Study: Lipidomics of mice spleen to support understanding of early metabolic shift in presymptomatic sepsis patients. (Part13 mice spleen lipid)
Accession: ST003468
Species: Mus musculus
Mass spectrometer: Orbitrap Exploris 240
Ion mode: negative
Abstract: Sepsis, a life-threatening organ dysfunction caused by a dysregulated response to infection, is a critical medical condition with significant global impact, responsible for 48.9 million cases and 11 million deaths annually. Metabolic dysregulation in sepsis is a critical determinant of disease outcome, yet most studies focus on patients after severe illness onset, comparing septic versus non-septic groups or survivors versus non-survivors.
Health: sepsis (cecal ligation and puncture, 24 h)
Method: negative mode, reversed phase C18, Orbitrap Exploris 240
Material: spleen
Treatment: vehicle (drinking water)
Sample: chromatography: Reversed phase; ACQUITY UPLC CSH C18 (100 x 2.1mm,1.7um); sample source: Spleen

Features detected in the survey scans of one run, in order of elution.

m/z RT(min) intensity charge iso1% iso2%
877.138 10.46 2.4e5 - - -
749.133 10.46 2.0e5 - - -
762.566 10.47 3.4e5 1 52 -
203.074 10.47 3.2e5 - - -
1029.143 10.47 2.6e5 - - -
789.613 10.47 1.9e5 - - -
804.108 10.47 1.6e5 - - -
965.195 10.48 8.7e5 1 96 -
461.116 10.48 7.1e5 - - -
728.108 10.48 6.0e5 - - -
1025.363 10.48 3.9e5 - - -
1012.200 10.48 3.6e5 1 73 -
1140.234 10.48 3.1e5 1 75 -
886.484 10.48 2.8e5 - - -
1070.217 10.48 2.2e5 - - -
1132.123 10.48 1.8e5 - - -
971.507 10.48 1.4e5 - - -
902.513 10.49 6.3e5 - - -
1033.247 10.49 6.2e5 1 37 -
1122.137 10.49 4.3e5 1 69 -
864.506 10.49 4.2e5 1 54 -
1147.199 10.49 4.1e5 - - -
1059.231 10.49 3.2e5 - - -
1152.129 10.49 3.2e5 - - -
889.195 10.49 2.7e5 1 79 89
1150.127 10.49 2.2e5 - - -
744.096 10.49 2.0e5 - - -
225.032 10.49 1.9e5 - - -
1113.222 10.49 1.9e5 - - -
1062.231 10.49 1.8e5 - - -
954.457 10.49 1.8e5 - - -
1165.199 10.49 1.5e5 - - -
463.113 10.49 1.5e5 - - -
1080.173 10.50 3.4e5 1 83 62
1145.199 10.50 3.3e5 1 101 -
1177.154 10.50 2.9e5 1 48 -
803.196 10.50 2.6e5 - - -
201.071 10.50 2.5e5 - - -
1137.142 10.50 2.1e5 1 78 -
914.473 10.50 2.1e5 1 79 -
